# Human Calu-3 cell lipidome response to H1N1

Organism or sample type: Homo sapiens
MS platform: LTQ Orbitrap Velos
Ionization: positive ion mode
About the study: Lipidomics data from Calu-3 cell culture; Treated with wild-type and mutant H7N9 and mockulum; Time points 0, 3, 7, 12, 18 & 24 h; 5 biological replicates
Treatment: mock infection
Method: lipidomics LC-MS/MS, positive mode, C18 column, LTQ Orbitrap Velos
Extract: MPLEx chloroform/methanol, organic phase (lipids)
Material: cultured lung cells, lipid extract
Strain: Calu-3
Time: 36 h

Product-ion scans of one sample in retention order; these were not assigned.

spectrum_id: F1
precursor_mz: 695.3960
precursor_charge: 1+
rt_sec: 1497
637.396=100
677.661=3

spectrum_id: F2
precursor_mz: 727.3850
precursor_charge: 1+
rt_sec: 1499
296.969=4
416.187=7
417.335=4
445.148=15
449.138=4
459.381=7
507.425=4
511.353=5
536.410=5
543.614=11
544.656=4
545.482=8
554.528=7
585.555=7
604.551=10
612.497=5
614.544=4
622.478=6
629.226=13
639.233=8
648.569=11
655.490=6
666.370=20
667.620=100
668.515=4
671.304=16
685.395=8
708.430=24
709.477=18
718.135=10

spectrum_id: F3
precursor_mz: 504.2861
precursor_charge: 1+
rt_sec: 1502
161.870=3
392.253=7
413.502=3
443.284=100
444.297=8
445.433=12
449.231=5
461.237=51
483.051=4
487.423=6

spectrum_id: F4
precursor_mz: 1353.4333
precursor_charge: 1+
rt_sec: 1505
461.095=13
671.179=20
818.381=36
875.551=51
948.583=46
1015.542=26
1027.466=33
1084.884=14
1103.487=23
1215.824=28
1273.591=79
1289.426=49
1292.236=100
1293.824=48
1311.180=33
1332.953=31
1334.693=58

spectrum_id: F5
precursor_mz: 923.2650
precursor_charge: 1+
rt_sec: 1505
477.065=34
493.097=100
511.106=9
923.263=42

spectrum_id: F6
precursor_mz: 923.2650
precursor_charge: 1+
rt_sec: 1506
477.074=13
493.134=100
671.174=3

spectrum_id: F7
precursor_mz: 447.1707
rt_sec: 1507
215.017=5
223.003=6
258.927=9
271.209=7
279.029=12
289.157=3
335.062=40
391.062=100
429.347=6
431.152=5

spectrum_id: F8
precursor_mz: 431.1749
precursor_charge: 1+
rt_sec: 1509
147.117=5
148.120=7
161.036=100
162.040=40
179.047=42
180.050=18
225.007=22
226.011=10
226.071=3
243.018=14
244.021=7
311.294=3
319.049=5
320.053=7
375.113=5
376.115=18
414.167=4

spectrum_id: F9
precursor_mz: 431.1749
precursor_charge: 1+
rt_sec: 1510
160.983=54
161.982=22
179.003=13
180.053=5
224.986=31
225.974=14
243.090=4
256.067=3
280.086=5
311.290=12
312.284=12
318.994=20
320.003=30
320.856=7
336.149=19
358.219=5
375.116=23
376.085=100
414.135=5
415.320=4

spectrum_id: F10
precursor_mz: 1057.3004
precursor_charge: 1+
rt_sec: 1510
161.036=4
177.031=3
179.047=2
359.011=2
359.080=4
393.016=3
415.143=19
420.967=1
429.159=3
477.089=2
515.007=3
533.150=2
571.071=7
611.101=21
625.117=6
627.133=17
645.143=38
655.140=2
805.172=21
879.265=1
923.252=1
979.312=4
1057.301=100

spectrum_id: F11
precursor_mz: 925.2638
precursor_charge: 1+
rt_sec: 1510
478.068=4
479.063=35
493.097=8
494.100=11
495.095=100
513.105=9
925.263=49

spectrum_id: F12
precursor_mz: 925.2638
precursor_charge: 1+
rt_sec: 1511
478.082=3
479.061=12
493.092=26
494.106=32
495.074=100
925.265=77

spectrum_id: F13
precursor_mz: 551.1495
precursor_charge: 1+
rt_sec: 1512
104.107=22
120.982=2
138.993=9
184.073=48
185.077=3
299.021=4
373.110=3
477.065=21
493.097=70
511.106=8
532.375=3
551.149=100

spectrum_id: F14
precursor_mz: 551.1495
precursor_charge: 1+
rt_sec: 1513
184.044=32
299.076=4
477.108=3
488.315=9
490.377=14
491.290=23
492.384=4
493.114=73
494.162=3
495.111=4
507.269=9
508.266=24
510.176=3
520.832=3
532.393=100
533.403=40

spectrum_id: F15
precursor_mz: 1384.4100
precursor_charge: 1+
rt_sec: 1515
862.364=4
863.334=12
904.397=3
917.335=31
918.430=15
919.349=44
920.325=4
953.484=4
954.382=13
955.222=100
1298.925=4
1322.331=3
1323.432=3
1324.391=7
1341.466=4
1367.858=7

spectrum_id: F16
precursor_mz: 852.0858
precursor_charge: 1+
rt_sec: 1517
183.962=6
185.052=9
422.335=14
469.148=15
496.301=9
568.425=12
578.623=6
622.615=16
661.497=6
666.647=7
681.544=9
689.471=9
691.532=8
702.804=9
711.667=7
716.649=7
743.626=6
748.901=7
753.612=24
764.620=39
766.512=12
774.785=11
790.403=27
791.544=19
792.702=100
793.736=36
794.402=7
802.304=7
804.469=8
808.484=7
817.663=8
819.806=14
833.914=54
834.578=15
835.242=43
843.057=19

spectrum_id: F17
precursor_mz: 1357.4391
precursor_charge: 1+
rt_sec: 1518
651.529=25
696.190=27
700.217=29
851.517=21
909.674=25
928.719=28
929.858=23
960.811=21
1005.864=24
1055.606=42
1137.122=24
1177.645=32
1230.623=48
1252.253=29
1256.890=21
1259.323=42
1272.137=80
1279.402=23
1294.900=58
1295.843=100
1296.779=66
1297.620=42
1299.154=35
1300.850=23
1306.805=32
1310.250=26
1315.831=28
1321.886=30
1323.632=69
1326.987=35
1330.249=71
1336.736=23
1339.812=42
1341.381=25
1343.220=28
1349.938=22

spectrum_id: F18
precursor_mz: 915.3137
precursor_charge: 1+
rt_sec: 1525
469.158=100
812.298=4
827.590=8
856.542=4
896.720=10
897.674=5

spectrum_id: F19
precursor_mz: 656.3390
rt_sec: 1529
155.199=11
260.137=11
283.214=18
285.211=10
292.022=10
314.344=14
323.025=16
342.107=12
373.049=51
412.315=21
462.349=14
469.850=10
475.418=17
492.986=24
517.171=12
536.668=24
537.582=15
554.309=17
567.303=10
569.261=12
573.109=14
581.425=21
587.289=12
593.494=11
595.200=51
597.600=18
600.405=18
613.388=10
615.243=10
624.561=16
627.383=14
638.550=100
639.540=69
640.549=11
645.692=12
653.999=19

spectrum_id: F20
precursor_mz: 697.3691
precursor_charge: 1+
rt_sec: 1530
311.248=5
380.185=3
459.484=4
536.411=4
599.500=23
637.277=100
638.383=5
639.409=4
641.565=7
654.149=4
655.295=3
679.572=15
680.480=7

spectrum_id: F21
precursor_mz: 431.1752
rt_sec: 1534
161.013=12
208.927=11
210.934=5
225.014=5
311.275=25
312.239=11
318.887=56
320.865=100
342.945=4
375.056=17
413.142=5

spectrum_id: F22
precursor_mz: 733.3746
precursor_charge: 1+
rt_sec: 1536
183.992=100
642.181=3
673.710=4
689.201=4
714.904=10
715.716=4

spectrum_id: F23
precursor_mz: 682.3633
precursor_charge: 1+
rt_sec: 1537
297.034=46
311.307=38
329.185=58
338.212=30
342.995=80
349.383=45
352.295=62
370.316=38
399.287=43
400.416=46
403.047=42
416.017=86
437.501=56
462.413=30
493.328=65
494.505=60
502.566=66
506.258=48
514.068=52
529.546=32
532.593=41
536.148=72
554.456=37
557.429=85
573.966=31
584.659=71
587.182=42
594.690=38
596.851=48
597.935=39
622.369=92
626.392=28
647.180=30
659.966=40
663.524=36
672.598=100

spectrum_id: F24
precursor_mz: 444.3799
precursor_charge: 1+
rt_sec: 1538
176.992=57
188.128=10
212.791=6
295.204=6
311.294=100
313.687=6
359.026=7
375.355=7
400.310=5
428.071=7
444.377=30

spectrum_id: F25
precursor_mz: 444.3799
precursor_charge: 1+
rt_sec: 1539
174.085=5
188.086=4
310.278=3
311.309=100
313.173=3
325.318=5
341.051=4
349.287=3
384.163=23
385.206=22
386.278=8
389.284=4
400.279=3
426.310=37
427.330=31
429.125=14
436.134=4

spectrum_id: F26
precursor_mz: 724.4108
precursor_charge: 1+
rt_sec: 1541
184.077=56
236.940=25
325.323=22
368.265=37
429.194=25
441.346=91
451.399=24
459.257=69
469.288=27
523.570=44
528.359=25
532.297=62
533.441=83
541.191=41
560.502=28
563.230=33
582.479=28
599.531=27
600.681=24
621.533=34
625.623=90
626.582=41
633.043=32
636.423=48
638.993=36
650.506=28
658.917=28
664.480=43
665.495=68
666.552=97
679.801=30
694.529=24
696.054=23
705.466=100
706.512=60
707.353=72

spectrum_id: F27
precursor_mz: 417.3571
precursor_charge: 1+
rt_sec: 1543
131.048=5
149.076=5
167.004=34
205.137=3
233.138=5
245.159=6
269.239=8
273.200=3
279.203=7
287.222=5
297.331=3
305.190=5
307.368=3
313.167=3
315.393=4
320.212=4
325.173=4
353.345=12
354.823=4
357.111=6
361.179=15
363.295=10
371.297=5
372.983=6
375.226=5
381.395=47
389.283=6
399.274=100
400.188=13

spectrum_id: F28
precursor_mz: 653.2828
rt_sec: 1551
329.097=9
385.160=4
409.063=6
541.157=36
597.220=100
653.283=77

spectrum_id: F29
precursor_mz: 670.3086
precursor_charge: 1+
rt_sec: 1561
369.196=3
483.130=4
533.850=4
550.650=4
558.358=4
585.423=7
590.127=3
609.231=9
610.306=4
612.278=6
613.412=24
614.253=100
626.384=5
632.124=4
634.415=6
640.425=4
642.333=4
652.133=25
653.364=32
661.345=4

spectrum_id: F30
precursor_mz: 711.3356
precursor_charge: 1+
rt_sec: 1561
295.121=16
325.125=13
372.378=15
420.167=12
429.431=13
456.344=16
472.355=14
492.432=21
514.628=12
521.521=24
531.525=19
564.577=21
585.468=12
592.392=17
606.761=22
609.374=18
612.659=47
613.692=31
616.773=31
622.518=18
624.306=19
626.325=24
627.371=24
637.308=12
640.794=34
648.358=14
651.436=49
653.357=53
667.425=23
675.599=17
680.804=17
682.108=18
692.823=100
693.724=79
694.536=22
702.085=17

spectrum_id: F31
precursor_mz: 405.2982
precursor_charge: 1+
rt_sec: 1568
390.221=82
405.297=100

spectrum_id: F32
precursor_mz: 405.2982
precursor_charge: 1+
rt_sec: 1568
233.216=4
271.273=5
328.368=3
345.141=5
346.890=4
359.429=4
361.142=3
387.325=21
388.297=7
390.224=100

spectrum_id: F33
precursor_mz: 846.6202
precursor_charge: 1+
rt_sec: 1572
184.076=11
250.957=5
308.156=5
384.260=6
457.341=6
480.432=5
504.300=6
505.601=7
562.393=6
564.273=5
575.674=11
576.387=5
639.674=5
659.794=5
661.748=100
663.310=9
678.298=5
723.815=5
734.055=6
743.256=6
748.676=14
756.785=7
759.744=9
761.377=6
769.339=5
786.687=8
787.429=29
788.563=7
802.413=16
808.649=5
810.514=8
816.468=6
828.662=48
829.316=5
831.268=6
846.611=90

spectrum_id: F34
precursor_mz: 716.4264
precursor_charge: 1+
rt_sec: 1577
151.036=4
191.130=7
207.143=49
285.236=6
410.157=100
411.152=3
453.929=4
508.153=6
509.166=30
510.212=31
511.196=19
548.051=62
604.390=24
656.520=5
657.402=10
660.290=46
660.928=4
697.556=6
698.338=6

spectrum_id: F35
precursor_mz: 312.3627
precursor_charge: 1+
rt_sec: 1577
311.294=6
312.220=1
312.255=1
312.301=14
312.362=100

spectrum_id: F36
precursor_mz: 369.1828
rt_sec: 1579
147.024=16
148.998=3
180.967=35
281.008=100
299.047=3
309.135=30
310.372=5
327.073=23
351.260=9

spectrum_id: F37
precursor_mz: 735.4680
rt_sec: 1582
107.049=71
163.112=31
184.073=83
185.077=6
213.091=13
219.174=68
369.181=3
400.150=97
494.192=100

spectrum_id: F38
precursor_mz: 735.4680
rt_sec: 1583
184.044=100
185.014=7
203.052=5
357.311=7
361.244=5
392.208=5
475.523=7
494.328=40
505.734=6
545.560=9
547.230=6
548.939=5
589.533=5
592.350=8
609.952=7
628.491=4
636.708=8
648.283=5
650.227=10
661.013=4
672.650=15
674.823=6
675.694=20
680.399=19
682.148=7
691.290=8
693.266=16
694.448=12
697.648=6
699.340=19
705.542=6
716.753=19
717.668=15
718.395=13
726.424=6
731.254=5

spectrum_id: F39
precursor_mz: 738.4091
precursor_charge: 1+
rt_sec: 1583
107.049=1
184.073=1
191.143=3
213.125=18
530.261=2
532.279=1
548.272=29
738.408=100

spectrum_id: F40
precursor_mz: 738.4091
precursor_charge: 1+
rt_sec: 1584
213.062=4
495.139=4
496.210=3
530.294=4
548.265=100
694.482=3
695.482=4
